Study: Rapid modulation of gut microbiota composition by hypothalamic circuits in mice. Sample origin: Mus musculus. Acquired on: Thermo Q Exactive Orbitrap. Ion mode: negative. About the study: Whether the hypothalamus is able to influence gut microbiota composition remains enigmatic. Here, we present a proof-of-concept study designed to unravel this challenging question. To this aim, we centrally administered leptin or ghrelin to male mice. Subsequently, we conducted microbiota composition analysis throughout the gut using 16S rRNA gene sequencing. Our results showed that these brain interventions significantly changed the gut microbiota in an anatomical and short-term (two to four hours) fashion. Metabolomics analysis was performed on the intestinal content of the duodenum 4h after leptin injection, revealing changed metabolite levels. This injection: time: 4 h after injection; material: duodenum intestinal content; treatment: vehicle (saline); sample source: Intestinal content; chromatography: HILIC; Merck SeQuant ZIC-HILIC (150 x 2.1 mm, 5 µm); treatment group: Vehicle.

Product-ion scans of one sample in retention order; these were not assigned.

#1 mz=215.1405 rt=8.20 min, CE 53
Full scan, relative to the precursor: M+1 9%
**TOP (over 50%)** 215.142 91.992 67.053 133.821

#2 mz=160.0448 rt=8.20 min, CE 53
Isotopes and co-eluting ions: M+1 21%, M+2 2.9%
**TOP (over 50%)** 149.496 91.992 130.597 65.437 89.136 84.668 100.495 113.942 55.760

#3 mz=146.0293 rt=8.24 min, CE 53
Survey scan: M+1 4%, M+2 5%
**TOP (over 50%)** 110.433 91.993 99.180 57.884 64.097 51.362 50.113

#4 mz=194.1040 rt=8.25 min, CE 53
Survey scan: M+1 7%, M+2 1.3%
**TOP (over 50%)** 91.993
**HIGH (15 to 50%)** 120.240 154.627
**MID (4 to 15%)** 71.760 63.709 78.171 66.265

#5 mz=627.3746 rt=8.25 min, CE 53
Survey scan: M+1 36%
**TOP (over 50%)** 627.379 91.993
**HIGH (15 to 50%)** 227.141 270.906 183.151 427.237
**MID (4 to 15%)** 95.026 61.949

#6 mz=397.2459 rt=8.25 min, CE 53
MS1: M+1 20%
**TOP (over 50%)** 91.994 91.987
**HIGH (15 to 50%)** 78.290 97.750 65.190 64.542 75.142 104.946 67.501

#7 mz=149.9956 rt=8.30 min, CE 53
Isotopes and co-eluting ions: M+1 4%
**TOP (over 50%)** 91.993 116.002 103.994 60.931 56.905 62.071 56.991

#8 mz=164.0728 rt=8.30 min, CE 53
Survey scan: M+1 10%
**TOP (over 50%)** 148.050
**HIGH (15 to 50%)** 72.009 84.764 121.294
**MID (4 to 15%)** 100.881 59.688

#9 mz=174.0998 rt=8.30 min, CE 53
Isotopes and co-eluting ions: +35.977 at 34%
**TOP (over 50%)** 156.077 174.100
**HIGH (15 to 50%)** 75.013 167.945

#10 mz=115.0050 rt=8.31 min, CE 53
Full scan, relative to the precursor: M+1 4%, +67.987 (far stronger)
**TOP (over 50%)** 91.990
**HIGH (15 to 50%)** 108.833 53.150

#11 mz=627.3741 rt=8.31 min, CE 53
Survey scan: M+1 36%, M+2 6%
**TOP (over 50%)** 574.032 91.991 435.265 80.093 317.938 57.076

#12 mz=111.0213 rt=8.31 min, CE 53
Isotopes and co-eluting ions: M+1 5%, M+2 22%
**TOP (over 50%)** 91.994 91.987
**HIGH (15 to 50%)** 111.022 81.025

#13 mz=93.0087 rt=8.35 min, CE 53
**TOP (over 50%)** 51.190 84.267 64.480

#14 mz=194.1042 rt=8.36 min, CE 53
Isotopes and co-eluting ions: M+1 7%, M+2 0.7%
**TOP (over 50%)** 91.993 59.014
**HIGH (15 to 50%)** 51.921 53.950

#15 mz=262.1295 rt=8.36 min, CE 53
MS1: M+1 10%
**TOP (over 50%)** 91.990 130.089
**MID (4 to 15%)** 220.831 189.939

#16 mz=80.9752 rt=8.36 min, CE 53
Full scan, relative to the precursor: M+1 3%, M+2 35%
**TOP (over 50%)** 57.560 79.180 58.496 50.285

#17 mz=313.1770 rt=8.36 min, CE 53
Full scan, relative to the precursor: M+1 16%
**TOP (over 50%)** 91.990 274.931 232.322 91.709 222.134 134.414 56.374 54.182 52.393

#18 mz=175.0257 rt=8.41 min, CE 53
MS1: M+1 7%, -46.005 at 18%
**TOP (over 50%)** 87.010
**HIGH (15 to 50%)** 91.991 125.928 115.005 80.082 63.025

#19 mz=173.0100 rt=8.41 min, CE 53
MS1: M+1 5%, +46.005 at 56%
**TOP (over 50%)** 91.990 69.913 85.870
**HIGH (15 to 50%)** 68.620 64.411 53.746

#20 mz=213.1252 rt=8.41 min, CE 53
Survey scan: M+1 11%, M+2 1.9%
**TOP (over 50%)** 91.989 213.125
**HIGH (15 to 50%)** 167.118 163.055 95.026

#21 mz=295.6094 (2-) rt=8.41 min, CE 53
**TOP (over 50%)** 96.961 79.958
**HIGH (15 to 50%)** 91.991
**MID (4 to 15%)** 494.261 241.141 151.361 100.904 131.316 59.917 88.506 74.470 52.023 51.856 52.625 51.939

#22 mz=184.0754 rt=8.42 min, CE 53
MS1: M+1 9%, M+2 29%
**TOP (over 50%)** 91.992
**HIGH (15 to 50%)** 68.996 69.999
**MID (4 to 15%)** 51.078

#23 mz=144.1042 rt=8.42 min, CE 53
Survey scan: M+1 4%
**TOP (over 50%)** 91.991 92.196 129.871 124.854 61.404 63.532 56.233

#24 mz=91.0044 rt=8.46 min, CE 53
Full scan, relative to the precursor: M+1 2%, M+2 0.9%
**TOP (over 50%)** 67.993 61.180 63.486 55.933 60.161 55.325 62.316 59.998 51.186

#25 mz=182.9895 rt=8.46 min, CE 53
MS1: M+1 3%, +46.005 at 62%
**TOP (over 50%)** 68.996
**HIGH (15 to 50%)** 112.987

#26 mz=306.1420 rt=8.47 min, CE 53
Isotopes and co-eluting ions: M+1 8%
**TOP (over 50%)** 97.005 91.991 74.339 150.458
**HIGH (15 to 50%)** 75.475 95.880 54.796 51.216

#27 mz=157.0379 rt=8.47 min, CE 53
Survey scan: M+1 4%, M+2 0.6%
**TOP (over 50%)** 91.991 108.943 82.573 54.024 73.179 64.757 53.854 50.706 54.338

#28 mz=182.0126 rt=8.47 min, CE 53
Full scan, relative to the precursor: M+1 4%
**TOP (over 50%)** 91.989 82.594
**HIGH (15 to 50%)** 147.352 78.521 55.778

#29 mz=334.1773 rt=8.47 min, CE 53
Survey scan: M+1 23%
**TOP (over 50%)** 91.991
**MID (4 to 15%)** 233.267 146.193 143.544 178.279

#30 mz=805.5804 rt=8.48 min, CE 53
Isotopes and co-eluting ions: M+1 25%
**TOP (over 50%)** 91.992 78.959
**HIGH (15 to 50%)** 805.587 607.842 796.897 111.104 574.841
**MID (4 to 15%)** 71.887 159.162

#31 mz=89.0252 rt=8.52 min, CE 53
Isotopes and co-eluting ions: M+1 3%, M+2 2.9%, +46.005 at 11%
**TOP (over 50%)** 89.025
**LOW (up to 4%)** 71.014 73.258 78.537 85.146 86.143 71.122 64.360

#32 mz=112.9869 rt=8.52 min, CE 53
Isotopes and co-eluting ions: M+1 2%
**TOP (over 50%)** 68.996
**MID (4 to 15%)** 112.987

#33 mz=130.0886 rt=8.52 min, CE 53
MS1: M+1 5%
**TOP (over 50%)** 130.089
**MID (4 to 15%)** 92.493 69.302 76.732 62.386 114.329 61.232

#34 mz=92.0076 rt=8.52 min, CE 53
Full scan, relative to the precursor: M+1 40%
**TOP (over 50%)** 70.953

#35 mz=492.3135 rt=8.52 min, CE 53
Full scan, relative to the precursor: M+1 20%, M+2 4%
**TOP (over 50%)** 91.992 348.881 194.106 325.304 146.121 75.089 77.058 71.966 56.009

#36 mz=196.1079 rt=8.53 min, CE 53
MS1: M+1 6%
**TOP (over 50%)** 91.989 110.941 136.919 91.971 182.006

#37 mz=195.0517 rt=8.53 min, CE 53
**TOP (over 50%)** 59.014 91.993 149.954 170.161 109.996

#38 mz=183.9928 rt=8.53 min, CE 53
**TOP (over 50%)** 68.996 91.990
**HIGH (15 to 50%)** 69.999 113.990 112.987

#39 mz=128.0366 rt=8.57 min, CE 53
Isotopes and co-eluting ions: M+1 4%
**TOP (over 50%)** 128.037
**MID (4 to 15%)** 85.981 53.060 103.872

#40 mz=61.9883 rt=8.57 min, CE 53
**TOP (over 50%)** 61.988
**LOW (up to 4%)** 60.918
